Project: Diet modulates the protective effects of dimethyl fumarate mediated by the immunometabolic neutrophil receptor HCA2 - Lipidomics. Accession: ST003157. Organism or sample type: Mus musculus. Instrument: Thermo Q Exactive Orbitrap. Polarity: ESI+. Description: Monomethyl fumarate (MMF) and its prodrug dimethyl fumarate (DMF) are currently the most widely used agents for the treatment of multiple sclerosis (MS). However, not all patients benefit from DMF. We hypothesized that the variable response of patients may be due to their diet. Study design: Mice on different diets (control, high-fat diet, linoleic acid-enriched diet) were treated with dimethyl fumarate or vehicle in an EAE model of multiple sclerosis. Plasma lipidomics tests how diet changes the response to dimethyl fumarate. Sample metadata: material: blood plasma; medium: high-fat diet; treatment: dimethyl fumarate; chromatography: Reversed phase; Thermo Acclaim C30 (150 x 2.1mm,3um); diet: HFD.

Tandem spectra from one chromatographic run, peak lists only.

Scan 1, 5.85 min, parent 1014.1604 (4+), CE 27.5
309.2797 100
1598.8712 60
508.2286 60
599.4746 44
304.0802 32

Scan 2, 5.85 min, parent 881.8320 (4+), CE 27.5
309.2797 100
310.2842 16
3345.8279 15
2144.7991 14
758.7239 12
679.2732 11
2076.5161 11
2084.2434 11
1331.6508 11
662.9714 9
277.8416 9
536.7674 8
375.3438 8

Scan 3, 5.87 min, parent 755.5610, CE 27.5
91.9511 100
309.2803 42
736.0706 23
133.0860 22
89.0598 22
351.9647 18
163.2050 16

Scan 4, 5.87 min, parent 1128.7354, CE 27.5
609.2705 100
91.9522 89
721.3933 57
665.3305 39
461.2210 34
195.7821 34
529.4477 31
254.0620 30
379.4657 30
157.8626 29
89.0600 29
198.2294 27
108.9463 26
83.0493 26

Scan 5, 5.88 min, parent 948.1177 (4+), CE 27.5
309.2788 100
310.2820 27
1148.9573 12
950.3076 11
1086.1677 11
769.9631 10
557.7614 10
325.6818 9
360.3237 8

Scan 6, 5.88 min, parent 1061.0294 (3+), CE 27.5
309.2796 100
310.2848 18
1415.2678 11
676.7485 11
576.7726 9
227.0795 7
221.4961 7
311.2549 7

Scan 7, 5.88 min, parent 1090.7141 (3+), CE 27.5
309.2795 100
310.2825 36
2204.1641 30
508.2759 23
235.3092 21
281.5249 20

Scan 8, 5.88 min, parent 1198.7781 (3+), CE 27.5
309.2800 100
1716.2639 37
672.6169 32
530.7316 30
400.1842 29
388.9770 26

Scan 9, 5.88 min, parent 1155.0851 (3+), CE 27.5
309.2796 100
3311.3333 43
2131.5139 38
1368.3480 33
374.5441 24

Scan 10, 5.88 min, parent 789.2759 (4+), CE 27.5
309.2792 100
310.2852 15
883.3705 9
1977.1628 9
1109.7400 8
2025.5752 8
496.7137 7
623.2568 7
967.3238 7
286.0534 7
280.8355 5
254.7874 5

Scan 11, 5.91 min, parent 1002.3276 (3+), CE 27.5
309.2793 100
310.2834 16
1991.0353 8
1158.2648 7
1780.1539 7
307.2639 7
311.0190 6
241.3442 4

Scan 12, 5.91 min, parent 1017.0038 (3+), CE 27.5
309.2795 100
310.2817 15
307.2636 10
2651.1873 10
1387.6136 9
601.8091 8
832.5406 8
720.7942 8
665.6702 7
279.2760 6
274.4891 6
248.8483 5

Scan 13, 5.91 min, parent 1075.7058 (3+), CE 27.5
309.2794 100
2991.2546 15
2171.5317 14
1532.9946 13
2683.8757 12
310.2826 12
1057.0565 11
546.0186 11
373.0362 10
411.2956 10
314.7699 9
378.6834 8
248.0793 8

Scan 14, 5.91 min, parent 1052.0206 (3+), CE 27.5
309.2809 100
2246.1091 41
2991.3125 37
2541.1848 37
1297.2935 34
671.6740 29
320.6202 28
331.6056 22

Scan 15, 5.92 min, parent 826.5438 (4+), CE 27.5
309.2787 100
2508.2356 24
507.8430 22
1597.1229 21
1596.6416 20
283.2637 20
483.3476 16

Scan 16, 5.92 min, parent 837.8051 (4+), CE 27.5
309.2798 100
1863.2051 24
283.2634 21
433.0213 17
680.4443 16
328.7148 15
347.4877 13

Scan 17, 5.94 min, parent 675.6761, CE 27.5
338.3437 100
184.0745 69
91.9524 62
303.3053 38
321.3149 37
185.0784 35
377.4445 27
78.0467 25
136.1352 24
552.3157 23
313.3691 22
117.9285 19

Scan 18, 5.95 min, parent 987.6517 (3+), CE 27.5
309.2793 100
310.2830 20
1852.0259 8
1100.0833 7
1328.8190 7
541.0375 6
214.8245 5
213.6241 4
244.2760 4
206.4980 4
223.1729 4

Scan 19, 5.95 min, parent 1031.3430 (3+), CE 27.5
309.2795 100
310.2836 10
1008.9507 8
1625.3901 7
903.4483 7
666.1324 7
657.1306 7
431.7740 6
1283.0093 6
986.3420 6
803.7714 6
652.4485 6
665.0037 6
689.2337 6
777.2531 5
459.0744 5
320.0737 5
236.0873 4

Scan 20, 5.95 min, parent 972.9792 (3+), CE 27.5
309.2795 100
310.2834 13
1520.3424 8
1716.2570 8
2653.0161 7
1965.9727 7
1139.3038 7
1027.5881 6
283.1774 6
261.6366 6
526.0771 6
307.2650 5
247.6027 5
371.2174 5
203.7952 4

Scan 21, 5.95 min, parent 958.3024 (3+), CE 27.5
309.2798 100
310.2829 16
307.2650 12
2657.7505 7
440.7453 7
599.9070 6
327.2003 6
410.0388 5
308.3884 5
251.7073 4

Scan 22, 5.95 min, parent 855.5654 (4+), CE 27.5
309.2797 100
310.2831 34
1484.8569 6
594.7113 5

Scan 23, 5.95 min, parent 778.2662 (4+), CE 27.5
309.2798 100
310.2837 21
2550.7268 9
283.2648 8
1033.5435 7
465.9319 7
450.1635 6
861.8137 6
389.7256 6
371.2318 5
247.0844 5
263.3331 4

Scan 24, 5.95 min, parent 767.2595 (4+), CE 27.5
309.2796 100
2488.5557 12
310.2831 11
1982.0328 11
2567.4375 11
2007.6414 10
715.9434 9
1488.0691 9
655.8018 9
531.7449 7
287.6277 7
450.9446 7
397.1943 7
283.2635 7
386.2403 7

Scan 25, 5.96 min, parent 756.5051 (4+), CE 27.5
309.2792 100
1650.8693 13
1308.5936 12
310.2808 12
378.8320 11
323.0215 9

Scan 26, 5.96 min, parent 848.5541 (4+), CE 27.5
309.2797 100
2318.9146 29
646.0121 23
373.3850 20
283.2674 18
282.3072 18

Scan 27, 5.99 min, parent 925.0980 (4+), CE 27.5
309.2796 100
1385.5886 19
1366.5828 18
992.2616 17
310.2790 14
384.7881 13

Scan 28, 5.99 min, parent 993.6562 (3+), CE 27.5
309.2803 100
283.2650 67
2447.0837 32
685.2618 27
310.2852 24
442.2428 21
309.3144 19
302.4566 17
205.4516 15

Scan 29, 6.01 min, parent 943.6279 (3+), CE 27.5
309.2793 100
310.2841 14
307.2655 6
1597.3577 6
569.2611 6
863.7570 6
370.5450 5
356.3273 5
236.3578 4
194.7359 4

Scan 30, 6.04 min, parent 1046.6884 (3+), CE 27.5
309.2797 100
310.2837 14
2911.2739 9
1161.5500 7
2225.5449 7
779.1749 6
395.8330 6
552.2629 5
492.3867 5
405.6151 5
